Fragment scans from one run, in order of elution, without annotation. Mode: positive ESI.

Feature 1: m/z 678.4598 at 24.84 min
283.2640,6|307.2646,9|
309.2787,11|647.4422,7|
675.9858,24|676.4868,17|
678.4599,1000

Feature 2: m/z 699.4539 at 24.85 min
309.2784,21|664.4365,49|
664.9387,22|669.4550,120|
697.4958,254|699.4547,1000

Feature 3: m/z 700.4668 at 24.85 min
226.9511,10|664.4367,21|
664.9407,11|665.4487,10|
669.4551,157|669.9554,74|
670.4583,23|697.9982,92|
698.4999,51|700.4709,1000

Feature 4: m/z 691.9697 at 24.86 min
271.1516,6|309.2788,7|
691.9694,1000

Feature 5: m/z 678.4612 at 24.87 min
283.2637,6|307.2642,8|
309.2786,9|675.9857,22|
676.4861,16|678.4600,1000

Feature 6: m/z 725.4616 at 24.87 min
691.4675,1000|691.9692,806|
692.4705,344|692.9717,112|
693.4744,28

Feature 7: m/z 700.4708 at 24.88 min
226.9512,11|309.2786,7|
664.4342,12|664.9395,16|
665.4434,8|669.4543,113|
669.9559,75|670.4598,16|
697.9983,64|698.4995,36|
700.4717,1000

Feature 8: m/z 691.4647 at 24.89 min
307.2635,9|309.2787,11|
691.4670,1000

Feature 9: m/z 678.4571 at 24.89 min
283.2635,6|307.2633,7|
309.2797,6|675.9844,24|
676.4833,16|678.4597,1000

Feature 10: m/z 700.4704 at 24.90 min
90.9769,7|226.9512,8|
281.2461,5|309.2777,5|
664.4379,17|664.9362,17|
665.4419,8|669.4554,74|
669.9567,48|670.4573,13|
697.9985,37|698.4989,30|
700.4719,1000

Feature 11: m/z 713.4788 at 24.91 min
307.2621,5|309.2777,7|
678.4594,57|678.9600,39|
679.4634,17|679.9632,7|
713.4805,1000

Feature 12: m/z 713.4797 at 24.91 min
307.2633,5|309.2795,7|
678.4590,28|678.9600,24|
679.4620,10|713.4801,1000

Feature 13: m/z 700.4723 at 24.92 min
90.9766,7|226.9516,8|
281.2482,8|309.2794,8|
362.9255,6|664.4363,16|
664.9388,9|665.4414,6|
669.4529,50|669.9565,33|
670.4564,6|697.9995,30|
698.5009,26|700.4722,1000

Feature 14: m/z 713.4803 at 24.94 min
307.2643,7|309.2794,8|
713.4805,1000

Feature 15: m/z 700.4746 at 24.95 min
226.9519,11|307.2653,5|
309.2787,8|362.9266,6|
664.4361,16|664.9391,11|
665.4434,7|669.4544,31|
669.9568,13|698.0001,37|
698.5004,37|700.4730,1000

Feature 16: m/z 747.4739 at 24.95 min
713.4810,1000|713.9825,782|
714.4841,368|714.9851,130|
715.4876,26|745.5083,28

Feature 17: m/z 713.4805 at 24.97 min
307.2633,11|309.2790,15|
713.4799,1000

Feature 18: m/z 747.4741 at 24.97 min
713.4802,1000|713.9822,832|
714.4833,376|714.9844,122|
715.4869,36|745.5063,21

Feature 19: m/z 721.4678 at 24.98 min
619.4280,10|686.4550,9|
687.4639,9|687.9662,10|
691.4673,106|691.9679,21|
719.5080,102|721.4674,1000

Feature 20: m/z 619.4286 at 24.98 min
617.4440,35|619.4280,1000

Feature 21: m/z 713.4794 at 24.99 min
271.1510,6|307.2634,13|
309.2788,16|713.4800,1000

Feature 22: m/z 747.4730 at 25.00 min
713.4792,1000|713.9810,811|
714.4821,359|714.9840,137|
715.4851,33|745.5054,24

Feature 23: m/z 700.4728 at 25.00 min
226.9509,7|283.2631,9|
307.2628,13|309.2787,10|
664.4336,8|664.9332,5|
669.4538,6|697.9974,24|
698.4988,18|700.4717,1000

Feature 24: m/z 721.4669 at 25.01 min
307.2625,9|309.2777,10|
619.4279,11|691.4662,104|
691.9671,23|719.5079,100|
721.4678,1000

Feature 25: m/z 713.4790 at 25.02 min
271.1515,6|307.2639,11|
309.2794,17|713.4806,1000

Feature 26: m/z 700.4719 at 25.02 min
226.9517,5|283.2636,7|
307.2639,14|309.2791,5|
664.4373,6|697.9982,26|
698.5002,18|700.4731,1000

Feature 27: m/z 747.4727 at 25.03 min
713.4810,1000|713.9829,879|
714.4840,386|714.9861,131|
715.4880,30|745.5078,27

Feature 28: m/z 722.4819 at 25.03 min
309.2796,8|615.4329,8|
691.4666,138|691.9692,91|
692.4678,23|720.0102,49|
720.5110,36|722.4835,1000

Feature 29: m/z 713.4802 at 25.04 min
307.2635,9|309.2793,12|
713.4810,1000

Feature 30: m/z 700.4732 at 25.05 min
226.9519,7|283.2637,6|
307.2625,7|664.4374,7|
669.4550,9|697.9969,28|
698.5015,23|700.4730,1000

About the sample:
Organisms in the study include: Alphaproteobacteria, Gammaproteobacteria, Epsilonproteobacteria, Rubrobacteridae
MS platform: maXis
Study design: Sixty difficult-to-grow marine and terrestrial bacterial strains from four phyla were cultivated and their intracellular metabolomes profiled by LC-MS/MS. The aim was to compare metabolic potential across strains and phyla and pre-select promising producers of novel natural products. The design has one extract per strain and no treatment groups.
Method: C18 reversed phase, positive ESI, maXis QToF
Extract: acetone extract of biomass
Material: bacterial cells
Study: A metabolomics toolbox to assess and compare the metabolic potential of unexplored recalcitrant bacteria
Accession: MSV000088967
